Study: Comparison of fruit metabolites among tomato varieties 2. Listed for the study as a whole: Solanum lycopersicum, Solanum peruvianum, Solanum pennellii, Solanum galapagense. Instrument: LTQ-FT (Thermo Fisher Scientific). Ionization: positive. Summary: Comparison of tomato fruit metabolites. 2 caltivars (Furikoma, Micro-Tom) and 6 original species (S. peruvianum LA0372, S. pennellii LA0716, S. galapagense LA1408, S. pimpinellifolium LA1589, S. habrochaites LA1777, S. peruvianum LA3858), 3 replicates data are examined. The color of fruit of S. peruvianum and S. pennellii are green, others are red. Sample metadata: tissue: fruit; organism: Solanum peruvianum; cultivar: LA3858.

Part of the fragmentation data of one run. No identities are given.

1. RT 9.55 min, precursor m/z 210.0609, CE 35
175.017 5
192.943 100

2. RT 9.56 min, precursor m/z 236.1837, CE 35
151.164 8
166.117 100
176.121 2
190.223 3
207.916 3
218.087 4
221.136 5

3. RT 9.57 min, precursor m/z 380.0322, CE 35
311.951 100

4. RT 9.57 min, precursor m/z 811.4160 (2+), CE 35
308.218 2
456.165 2
556.333 2
666.222 11
666.947 6
671.451 4
680.217 51
680.967 19
722.974 20
728.131 5
736.768 100
737.446 41
780.582 3
788.561 23
793.656 14
794.516 3
802.108 3
995.403 3
1065.429 6
1066.520 7
1067.493 3
1164.548 11
1165.513 19
1166.545 6
1221.619 4
1222.590 8
1223.541 2

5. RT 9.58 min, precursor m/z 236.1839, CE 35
86.116 100
166.139 28

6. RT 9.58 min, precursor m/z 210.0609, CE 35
174.998 6
192.932 100

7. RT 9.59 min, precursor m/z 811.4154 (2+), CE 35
308.153 2
666.397 18
680.238 51
680.983 16
723.004 14
727.734 6
728.442 5
736.739 100
737.462 32
788.459 21
793.608 7
794.317 3
802.159 5
995.425 3
1065.443 4
1066.520 5
1067.426 3
1164.523 8
1165.503 18
1166.446 5
1221.626 3
1222.485 6
1223.502 3

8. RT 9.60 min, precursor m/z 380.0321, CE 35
311.904 100

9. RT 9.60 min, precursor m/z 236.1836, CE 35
86.100 100
151.123 4
166.098 31

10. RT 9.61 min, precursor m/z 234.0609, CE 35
87.031 3
97.994 3
117.148 5
125.995 3
128.063 6
130.072 4
156.186 5
162.119 4
164.167 2
171.119 14
172.102 6
172.982 2
187.943 15
189.229 8
189.960 20
191.049 8
192.098 2
193.015 47
198.112 44
204.157 4
206.080 13
210.943 5
216.117 100
218.997 4

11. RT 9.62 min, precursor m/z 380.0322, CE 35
311.926 100

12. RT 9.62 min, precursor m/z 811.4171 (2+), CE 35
308.355 2
666.177 13
666.956 4
680.419 54
681.458 3
722.972 13
728.138 4
736.937 100
738.038 2
788.500 19
793.727 11
795.113 2
801.941 2
995.381 2
1065.452 4
1066.494 6
1164.529 6
1165.504 17
1166.471 5
1221.653 3
1222.572 7
1223.601 3

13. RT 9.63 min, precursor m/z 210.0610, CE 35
175.006 5
192.927 100

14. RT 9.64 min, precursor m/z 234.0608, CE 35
84.097 3
84.939 2
131.041 6
140.121 4
146.086 5
160.189 5
169.138 3
172.097 6
174.170 11
176.974 4
186.002 6
188.116 33
189.862 46
192.890 27
198.035 28
202.031 4
204.102 9
206.102 23
211.130 13
215.250 16
216.133 100
217.131 12

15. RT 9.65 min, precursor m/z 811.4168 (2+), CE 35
308.173 4
456.231 3
555.251 2
658.116 2
665.769 3
666.517 11
680.306 55
681.009 10
722.819 16
723.617 4
727.779 4
728.557 6
736.732 100
737.492 31
788.559 20
793.678 11
794.577 2
802.184 5
994.381 3
995.484 4
1065.450 4
1066.506 7
1164.588 7
1165.523 19
1166.555 7
1221.492 3
1222.560 8
1223.543 3

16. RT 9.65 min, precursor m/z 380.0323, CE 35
311.976 100

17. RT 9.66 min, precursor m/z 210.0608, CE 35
174.952 6
192.946 100

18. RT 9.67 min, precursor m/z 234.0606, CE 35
115.066 3
116.156 3
118.100 4
128.873 3
148.197 3
162.024 4
162.944 5
172.225 6
173.121 3
186.203 2
188.162 9
190.121 28
192.106 12
193.026 26
195.144 5
198.109 40
204.140 6
206.109 17
211.170 12
215.220 8
216.173 100
219.112 5

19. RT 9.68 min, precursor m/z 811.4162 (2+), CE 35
308.250 3
666.467 16
671.531 3
680.238 57
681.098 18
722.723 12
723.461 6
727.923 7
736.749 100
737.473 34
780.183 2
781.298 2
788.457 25
793.257 5
794.011 6
802.142 6
994.273 2
995.463 4
1065.304 4
1066.395 9
1067.448 3
1164.552 8
1165.537 21
1166.572 6
1221.564 4
1222.504 8
1223.538 3

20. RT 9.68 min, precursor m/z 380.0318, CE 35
311.948 100

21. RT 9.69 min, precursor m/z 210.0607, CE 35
174.961 6
192.941 100

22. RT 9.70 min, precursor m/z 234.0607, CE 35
98.017 5
116.145 6
117.062 2
118.902 4
126.154 5
134.045 7
136.135 2
154.137 3
158.053 2
172.123 7
173.897 4
176.126 4
177.041 3
188.021 8
190.077 27
190.906 3
191.771 12
192.979 52
198.093 57
206.006 16
211.027 8
216.047 100
216.979 17
218.944 7

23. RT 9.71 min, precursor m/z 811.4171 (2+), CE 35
308.141 2
666.179 11
666.922 4
680.238 49
680.992 17
722.399 3
723.014 18
727.717 3
728.413 3
736.831 100
737.529 27
788.464 20
789.548 2
793.688 9
794.471 3
802.066 3
994.477 3
995.490 4
1065.495 4
1066.554 7
1067.475 3
1164.572 9
1165.484 18
1166.514 7
1221.534 4
1222.573 7
1223.558 4

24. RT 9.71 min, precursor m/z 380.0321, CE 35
311.930 100

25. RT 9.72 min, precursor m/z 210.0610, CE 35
175.104 6
192.926 100

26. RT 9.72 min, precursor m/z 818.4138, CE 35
308.196 4
316.314 3
437.215 2
455.282 4
472.341 7
571.327 8
611.477 2
642.195 4
666.101 17
671.539 2
674.079 4
678.991 3
680.018 54
687.747 6
722.695 15
736.256 39
736.879 30
744.286 10
744.891 6
764.154 4
777.733 25
778.441 19
786.554 100
795.964 3
801.140 14
802.095 3
808.471 5
809.398 2

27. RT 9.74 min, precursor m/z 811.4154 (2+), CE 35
308.324 2
538.334 2
665.765 3
666.459 17
680.249 48
680.996 14
722.745 14
723.507 3
727.700 2
728.439 6
736.846 100
737.526 26
788.273 15
788.974 6
793.648 11
794.427 3
802.120 5
995.399 3
1065.505 4
1066.493 8
1164.537 8
1165.510 18
1166.473 6
1221.500 3
1222.527 7
1223.570 3

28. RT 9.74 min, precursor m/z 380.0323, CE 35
311.891 100

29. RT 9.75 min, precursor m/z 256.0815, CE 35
124.075 100

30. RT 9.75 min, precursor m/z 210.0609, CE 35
175.025 5
192.970 100

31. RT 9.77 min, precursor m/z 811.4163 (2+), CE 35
666.189 11
666.948 5
671.637 3
680.383 71
681.481 2
722.818 9
723.451 5
727.930 7
728.908 4
736.581 38
737.264 100
788.268 15
789.056 6
793.667 11
794.511 2
802.108 4
994.309 3
995.515 6
1065.413 4
1066.472 7
1164.667 12
1165.529 16
1166.705 5
1221.471 4
1222.565 8
1223.586 3

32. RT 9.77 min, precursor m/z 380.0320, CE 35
311.993 100

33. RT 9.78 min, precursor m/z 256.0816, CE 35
124.063 100

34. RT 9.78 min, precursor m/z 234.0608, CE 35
86.060 2
101.910 4
114.130 3
115.992 3
127.838 4
140.845 3
160.090 3
172.065 8
176.022 4
177.100 2
177.859 5
188.006 33
190.024 41
191.966 3
193.002 45
198.066 28
198.922 3
203.872 8
206.207 15
210.766 6
216.123 100
217.138 11
225.212 6
225.902 5

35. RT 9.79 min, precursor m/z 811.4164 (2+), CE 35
308.218 2
666.186 10
667.036 4
679.939 13
680.684 41
723.056 15
727.970 7
736.897 100
737.953 4
788.505 19
793.477 8
802.096 4
995.389 3
1065.540 3
1066.531 5
1067.525 2
1164.651 10
1165.571 12
1166.582 4
1221.550 3
1222.478 6
1223.624 2

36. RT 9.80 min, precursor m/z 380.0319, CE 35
311.969 100

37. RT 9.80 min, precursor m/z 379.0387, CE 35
309.920 32
310.946 100

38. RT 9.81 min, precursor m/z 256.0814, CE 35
124.029 100

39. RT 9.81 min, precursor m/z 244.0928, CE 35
112.075 100

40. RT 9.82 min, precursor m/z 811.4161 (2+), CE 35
308.282 2
666.240 13
680.202 49
680.965 15
722.817 11
723.523 5
728.139 7
736.786 100
737.465 34
788.457 22
793.735 7
794.495 2
802.089 5
995.372 3
1065.445 3
1066.480 7
1067.515 3
1164.499 8
1165.526 16
1166.570 5
1221.984 4
1222.638 4
1223.608 3

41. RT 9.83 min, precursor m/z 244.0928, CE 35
112.068 100

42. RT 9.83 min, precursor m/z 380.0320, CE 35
311.911 100

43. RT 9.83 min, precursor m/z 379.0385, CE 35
309.989 29
310.960 100

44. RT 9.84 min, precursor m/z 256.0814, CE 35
124.054 100

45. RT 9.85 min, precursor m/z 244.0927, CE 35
112.080 100

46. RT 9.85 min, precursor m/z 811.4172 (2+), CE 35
308.140 2
666.445 15
679.892 10
680.520 35
681.409 3
723.040 10
728.149 4
736.909 100
737.939 6
788.287 12
789.133 7
793.784 8
802.246 4
995.453 2
1065.503 3
1066.505 6
1164.395 5
1165.529 17
1166.644 5
1221.748 3
1222.515 6

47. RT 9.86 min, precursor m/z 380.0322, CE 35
311.947 100

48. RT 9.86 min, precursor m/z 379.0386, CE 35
309.956 29
310.948 100

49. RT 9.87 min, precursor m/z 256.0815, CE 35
124.049 100
214.920 2
238.276 4

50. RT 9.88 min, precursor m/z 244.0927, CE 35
112.088 100

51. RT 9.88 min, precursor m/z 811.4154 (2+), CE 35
538.169 2
665.878 8
666.550 12
671.919 2
680.271 57
680.968 17
722.289 2
722.944 14
723.673 5
728.121 8
736.776 100
737.464 41
788.357 15
789.080 12
793.265 4
793.943 9
994.380 4
995.474 4
1065.357 5
1066.415 8
1067.530 2
1164.585 9
1165.491 20
1166.399 6
1167.654 2
1221.596 3
1222.572 11
1223.673 2
